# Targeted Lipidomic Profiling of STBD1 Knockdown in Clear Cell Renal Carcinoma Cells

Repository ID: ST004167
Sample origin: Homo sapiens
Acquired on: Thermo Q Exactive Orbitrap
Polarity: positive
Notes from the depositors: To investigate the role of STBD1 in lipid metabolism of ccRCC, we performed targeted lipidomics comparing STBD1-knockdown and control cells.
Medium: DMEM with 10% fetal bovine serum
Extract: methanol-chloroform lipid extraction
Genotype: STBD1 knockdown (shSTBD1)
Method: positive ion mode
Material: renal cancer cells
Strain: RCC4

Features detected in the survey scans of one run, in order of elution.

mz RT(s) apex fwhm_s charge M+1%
814.496 621 1.2e5 12 1 42
591.535 621 9.6e4 8 - -
1520.137 621 9.3e4 9 1 83
1426.063 621 9.3e4 8 1 112
781.555 621 7.2e4 11 - -
808.479 621 6.2e4 9 - -
1448.044 621 4.7e4 8 - -
285.206 621 4.4e4 17 - -
882.482 621 4.4e4 14 - -
425.197 621 3.0e4 33 - -
758.570 623 7.1e5 11 1 50
746.512 623 4.2e5 12 1 41
826.633 623 4.0e5 11 1 47
1454.096 623 3.4e5 6 1 77
561.525 623 3.1e5 9 1 44
732.590 623 2.6e5 23 1 51
1404.082 623 2.2e5 8 1 78
480.309 623 2.1e5 9 1 27
462.298 623 2.0e5 9 - -
593.635 623 1.7e5 6 - -
1476.076 623 1.7e5 8 1 83
339.289 623 1.6e5 12 - -
803.663 623 1.4e5 9 1 73
888.644 623 1.1e5 16 - -
889.651 623 1.1e5 8 - -
484.283 623 9.8e4 8 - -
1448.141 623 9.3e4 8 1 110
489.945 623 9.2e4 44 - -
740.498 623 8.0e4 9 - -
1498.058 623 7.6e4 6 - -
789.651 623 5.6e4 9 - -
1510.113 623 5.5e4 9 - -
536.577 623 5.4e4 9 - -
1518.116 623 5.0e4 11 1 64
361.274 623 4.9e4 8 - -
245.138 623 3.4e4 22 - -
228.232 623 3.2e4 20 - -
802.531 623 2.6e4 20 - -
550.629 624 7.1e5 8 1 44
796.524 624 3.3e5 11 1 47
